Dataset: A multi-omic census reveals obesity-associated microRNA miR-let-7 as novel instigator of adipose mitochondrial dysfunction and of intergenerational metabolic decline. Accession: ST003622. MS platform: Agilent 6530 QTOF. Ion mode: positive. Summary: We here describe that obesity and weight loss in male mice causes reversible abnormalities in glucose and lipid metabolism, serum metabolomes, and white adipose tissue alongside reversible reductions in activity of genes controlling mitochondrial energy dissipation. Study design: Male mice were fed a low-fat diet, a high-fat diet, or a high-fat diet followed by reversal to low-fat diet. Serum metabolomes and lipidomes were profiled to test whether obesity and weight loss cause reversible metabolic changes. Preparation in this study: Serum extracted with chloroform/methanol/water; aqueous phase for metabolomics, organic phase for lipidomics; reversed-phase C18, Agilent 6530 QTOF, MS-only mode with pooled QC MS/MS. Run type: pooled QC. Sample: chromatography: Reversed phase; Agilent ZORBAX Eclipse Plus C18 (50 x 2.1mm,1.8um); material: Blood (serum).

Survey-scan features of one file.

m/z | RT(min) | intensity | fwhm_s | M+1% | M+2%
205.143 | 6.10 | 1.6e4 | 2 | 11 | -
87.044 | 6.10 | 8.5e3 | 2 | - | -
222.169 | 6.10 | 4.4e3 | 2 | - | -
155.106 | 6.11 | 4.4e3 | 2 | - | -
340.358 | 6.18 | 5.0e3 | 2 | - | -
304.299 | 6.19 | 5.4e3 | 2 | - | -
256.300 | 6.20 | 7.0e4 | 2 | 19 | 2
158.154 | 6.23 | 2.6e4 | 2 | 13 | -
244.135 | 6.25 | 9.9e3 | 2 | 15 | -
340.358 | 6.26 | 6.2e3 | 2 | 23 | -
393.309 | 6.31 | 4.4e3 | 2 | 28 | -
371.326 | 6.32 | 4.6e3 | 2 | 37 | -
298.347 | 6.33 | 6.5e3 | 2 | 27 | -
380.257 | 6.37 | 9.9e3 | 3 | 21 | -
423.235 | 6.39 | 4.7e3 | 6 | 40 | 16
261.150 | 6.40 | 5.0e3 | 2 | 17 | -
177.055 | 6.42 | 3.2e4 | 2 | 11 | -
223.097 | 6.42 | 2.4e4 | 2 | 16 | -
149.024 | 6.42 | 1.2e4 | 2 | 10 | -
121.051 | 6.44 | 3.9e4 | 159 | - | -
284.331 | 6.45 | 7.4e3 | 2 | - | -
409.177 | 6.46 | 7.9e3 | 2 | 21 | -
235.133 | 6.47 | 5.8e3 | 2 | 12 | -
495.127 | 6.50 | 6.4e3 | 2 | 32 | -
326.379 | 6.52 | 1.8e5 | 2 | 23 | 2
485.190 | 6.55 | 7.9e3 | 4 | 27 | -
501.164 | 6.55 | 5.3e3 | 4 | 30 | -
480.234 | 6.55 | 4.5e3 | 5 | 36 | -
430.390 | 6.60 | 5.9e3 | 2 | 24 | -
494.324 | 6.61 | 5.8e3 | 2 | 32 | 8
60.045 | 6.65 | 4.6e3 | 55 | - | -
480.235 | 6.68 | 7.0e3 | 4 | 30 | -
501.165 | 6.68 | 6.6e3 | 4 | - | -
485.190 | 6.69 | 1.2e4 | 3 | 28 | 10
520.341 | 6.69 | 5.7e3 | 2 | - | -
337.235 | 6.71 | 1.4e4 | 2 | 20 | -
332.280 | 6.71 | 7.0e3 | 2 | 19 | -
544.340 | 6.76 | 1.3e4 | 3 | 35 | 11
307.189 | 6.76 | 1.1e4 | 5 | 19 | -
302.233 | 6.78 | 4.5e3 | 5 | - | -
542.323 | 6.78 | 1.4e4 | 3 | 32 | -
520.340 | 6.79 | 4.3e4 | 3 | 30 | 6
104.107 | 6.79 | 2.6e4 | 5 | 6 | -
496.340 | 6.97 | 7.0e3 | 4 | 27 | 9
101.075 | 6.98 | 4.8e3 | 84 | - | -
64.016 | 6.98 | 2.4e4 | 110 | - | -
267.173 | 7.00 | 2.1e5 | 2 | 13 | 2
289.155 | 7.00 | 5.8e4 | 2 | 13 | -
98.984 | 7.00 | 4.9e4 | 2 | - | -
211.110 | 7.00 | 4.3e4 | 2 | 11 | -
533.337 | 7.00 | 2.1e4 | 1 | 26 | -
155.047 | 7.00 | 1.8e4 | 2 | 6 | -
368.425 | 7.00 | 1.3e4 | 3 | 28 | -
243.137 | 7.03 | 6.4e3 | 2 | 17 | -
496.341 | 7.14 | 3.2e4 | 6 | 30 | 6
104.107 | 7.14 | 2.6e4 | 10 | 8 | -
518.323 | 7.15 | 1.4e4 | 6 | 32 | -
335.221 | 7.17 | 5.8e3 | 4 | 25 | -
743.420 | 7.25 | 6.7e3 | 2 | 39 | 14
259.156 | 7.25 | 4.5e3 | 3 | 18 | -
383.205 | 7.26 | 1.6e5 | 2 | 19 | 3
361.223 | 7.26 | 5.7e4 | 2 | 19 | 4
399.179 | 7.26 | 2.8e4 | 2 | 20 | 11
378.250 | 7.26 | 2.2e4 | 2 | 22 | 4
406.280 | 7.26 | 5.1e3 | 2 | 20 | -
259.159 | 7.26 | 5.0e3 | 2 | 16 | -
144.982 | 7.29 | 6.6e4 | 3 | 5 | 43
103.956 | 7.29 | 1.6e4 | 4 | - | -
102.128 | 7.29 | 9.5e3 | 71 | - | -
105.954 | 7.29 | 7.9e3 | 4 | - | -
279.160 | 7.31 | 1.2e4 | 3 | 21 | -
205.088 | 7.31 | 4.7e3 | 3 | - | -
233.193 | 7.33 | 5.7e3 | 2 | - | -
421.322 | 7.44 | 1.0e4 | 29 | - | -
810.559 | 7.48 | 9.1e3 | 3 | 50 | 15
442.298 | 7.48 | 8.2e3 | 8 | 25 | -
766.531 | 7.50 | 1.2e4 | 3 | 48 | 13
722.505 | 7.51 | 1.2e4 | 3 | 46 | 12
678.476 | 7.53 | 1.1e4 | 4 | 40 | -
634.454 | 7.54 | 7.7e3 | 4 | 38 | 9
403.232 | 7.55 | 1.0e4 | 2 | 17 | -
425.215 | 7.56 | 1.4e4 | 2 | 21 | -
590.428 | 7.57 | 5.5e3 | 4 | 41 | 12
546.400 | 7.58 | 4.9e3 | 3 | 32 | 12
442.296 | 7.69 | 8.4e3 | 3 | - | -
899.430 | 7.69 | 6.6e3 | 2 | - | -
420.319 | 7.69 | 6.4e4 | 40 | - | -
326.376 | 7.70 | 1.2e4 | 6 | - | -
441.298 | 7.72 | 2.9e4 | 53 | - | -
457.274 | 7.73 | 4.4e3 | 49 | - | -
419.316 | 7.73 | 2.4e5 | 50 | 28 | -
899.440 | 7.74 | 7.3e3 | 7 | 55 | -
421.321 | 7.78 | 1.2e4 | 23 | - | -
326.379 | 7.80 | 1.2e4 | 9 | - | -
275.165 | 7.85 | 4.8e3 | 40 | - | -
433.331 | 7.86 | 5.7e3 | 65 | 35 | 9
442.296 | 7.91 | 8.5e3 | 3 | - | -
419.312 | 7.91 | 2.5e5 | 3 | 27 | -
275.162 | 7.94 | 5.1e3 | 3 | - | -
457.275 | 7.97 | 4.8e3 | 7 | - | -
326.380 | 7.97 | 1.5e4 | 4 | 24 | -
512.417 | 7.97 | 4.7e3 | 3 | 31 | -
424.364 | 8.00 | 1.3e4 | 3 | 29 | -
341.266 | 8.00 | 7.8e3 | 3 | 25 | -
468.391 | 8.00 | 7.7e3 | 3 | 32 | -
385.292 | 8.00 | 6.9e3 | 2 | 28 | -
336.311 | 8.00 | 2.2e4 | 2 | 16 | 4
380.337 | 8.00 | 1.9e4 | 3 | 21 | 4
319.285 | 8.00 | 1.0e4 | 2 | - | -
363.311 | 8.00 | 6.6e3 | 2 | 24 | -
71.086 | 8.01 | 5.3e3 | 14 | - | -
100.076 | 8.01 | 3.5e4 | 102 | - | -
275.165 | 8.01 | 8.1e3 | 9 | 23 | -
293.175 | 8.01 | 6.2e3 | 7 | - | -
149.023 | 8.02 | 1.3e4 | 27 | - | -
419.317 | 8.02 | 4.2e5 | 8 | 28 | 5
127.147 | 8.02 | 9.4e3 | 13 | 12 | -
433.331 | 8.02 | 9.3e3 | 10 | 35 | 9
226.949 | 8.17 | 1.1e4 | 6 | 5 | -
441.293 | 8.21 | 5.8e4 | 11 | 27 | -
859.595 | 8.21 | 1.0e4 | 9 | 64 | 18
192.942 | 8.21 | 5.4e3 | 2 | - | -
107.966 | 8.22 | 3.0e4 | 2 | - | -
158.962 | 8.23 | 1.3e4 | 3 | - | -
217.102 | 8.23 | 6.4e3 | 3 | 11 | -
64.016 | 8.23 | 7.4e4 | 9 | 3 | -
80.947 | 8.23 | 9.2e3 | 2 | - | -
311.124 | 8.24 | 9.8e3 | 1 | - | -
216.920 | 8.24 | 5.9e3 | 1 | - | -
90.977 | 8.26 | 3.1e4 | 4 | 2 | -
343.129 | 8.26 | 4.3e3 | 2 | 17 | -
226.952 | 8.27 | 4.3e4 | 5 | 5 | 1
770.848 | 8.27 | 7.6e3 | 4 | 15 | 5
430.913 | 8.27 | 1.3e4 | 5 | 8 | -
158.964 | 8.27 | 9.8e3 | 3 | - | -
906.826 | 8.27 | 5.4e3 | 3 | - | -
974.810 | 8.27 | 5.1e3 | 4 | - | -
425.135 | 8.30 | 6.2e3 | 3 | 20 | -
357.148 | 8.30 | 1.1e4 | 3 | 21 | 8
922.010 | 8.32 | 2.6e4 | 4 | 21 | 4
371.163 | 8.34 | 6.4e3 | 2 | 26 | -
228.269 | 8.35 | 1.3e4 | 2 | 18 | -
406.203 | 8.35 | 6.4e3 | 2 | - | -
256.300 | 8.36 | 1.3e4 | 2 | 21 | -
340.357 | 8.36 | 6.3e3 | 2 | 24 | -
342.372 | 8.36 | 4.5e3 | 2 | 28 | -
326.378 | 8.37 | 3.8e4 | 2 | 25 | -
284.332 | 8.37 | 7.0e3 | 2 | 24 | -
442.301 | 8.44 | 7.4e3 | 31 | - | -
457.276 | 8.45 | 6.3e3 | 26 | - | -
420.319 | 8.45 | 7.2e4 | 30 | - | -
419.316 | 8.48 | 2.5e5 | 34 | - | -
127.147 | 8.48 | 5.4e3 | 67 | 17 | -
441.298 | 8.50 | 2.4e4 | 31 | - | -
421.321 | 8.50 | 1.3e4 | 34 | - | -
275.165 | 8.52 | 5.5e3 | 15 | - | -
149.023 | 8.54 | 9.7e3 | 39 | - | -
275.164 | 8.63 | 5.3e3 | 10 | - | -
368.425 | 8.64 | 7.2e3 | 4 | 29 | -
457.281 | 8.81 | 4.5e3 | 4 | - | -
102.127 | 8.82 | 1.0e4 | 65 | - | -
103.955 | 8.83 | 1.1e4 | 73 | 5 | -
433.331 | 8.85 | 1.2e4 | 29 | - | -
144.981 | 8.87 | 4.2e4 | 74 | - | -
326.375 | 8.88 | 1.2e4 | 13 | - | -
146.980 | 8.88 | 1.9e4 | 73 | - | -
101.074 | 8.91 | 4.9e3 | 77 | - | -
226.948 | 8.92 | 4.4e3 | 3 | - | -
420.317 | 8.94 | 5.5e4 | 9 | - | -
442.297 | 8.97 | 8.0e3 | 8 | - | -
441.295 | 8.98 | 2.7e4 | 9 | 28 | -
419.314 | 8.99 | 2.0e5 | 9 | - | -
433.331 | 9.01 | 1.3e4 | 6 | - | -
105.953 | 9.04 | 5.0e3 | 73 | - | -
326.375 | 9.12 | 1.2e4 | 2 | - | -
433.326 | 9.12 | 1.2e4 | 17 | - | -
420.314 | 9.12 | 5.2e4 | 2 | - | -
457.271 | 9.17 | 4.4e3 | 15 | - | -
442.296 | 9.28 | 6.8e3 | 23 | 19 | -
226.950 | 9.29 | 5.2e3 | 17 | - | -
441.292 | 9.30 | 2.3e4 | 16 | - | -
419.317 | 9.34 | 1.6e5 | 11 | - | -
433.331 | 9.35 | 9.0e3 | 11 | - | -
421.322 | 9.36 | 8.0e3 | 11 | - | -
441.298 | 9.38 | 2.2e4 | 17 | 30 | -
143.959 | 9.51 | 3.1e4 | 6 | - | -
140.995 | 9.51 | 1.1e4 | 7 | - | -
98.962 | 9.51 | 7.5e3 | 8 | - | -
184.986 | 9.52 | 8.3e4 | 7 | 7 | 44
99.969 | 9.52 | 1.8e4 | 6 | - | -
145.957 | 9.52 | 1.2e4 | 5 | - | -
101.965 | 9.52 | 7.3e3 | 5 | - | -
188.979 | 9.52 | 4.8e3 | 7 | - | -
90.508 | 9.53 | 3.2e4 | 8 | - | -
111.021 | 9.53 | 4.4e3 | 8 | - | -
91.505 | 9.53 | 1.4e4 | 8 | - | -
100.076 | 9.54 | 3.3e4 | 75 | - | -
457.273 | 9.55 | 7.9e3 | 18 | - | -
859.606 | 9.56 | 4.8e3 | 7 | 61 | 25
145.960 | 9.57 | 5.7e3 | 3 | - | -
81.521 | 9.59 | 6.2e3 | 7 | - | -
84.960 | 9.60 | 5.5e3 | 7 | - | -
167.013 | 9.61 | 1.0e4 | 6 | 9 | -
125.986 | 9.61 | 2.0e4 | 6 | - | -
287.889 | 9.71 | 1.2e4 | 8 | - | -
97.969 | 9.71 | 1.0e4 | 19 | - | -
141.959 | 9.72 | 5.6e4 | 18 | - | -
182.985 | 9.72 | 3.6e4 | 18 | - | -
81.938 | 9.76 | 5.3e3 | 19 | - | -
172.957 | 9.77 | 1.7e4 | 2 | 10 | 38
131.930 | 9.77 | 1.0e4 | 2 | - | -
199.978 | 9.80 | 5.2e3 | 4 | - | -
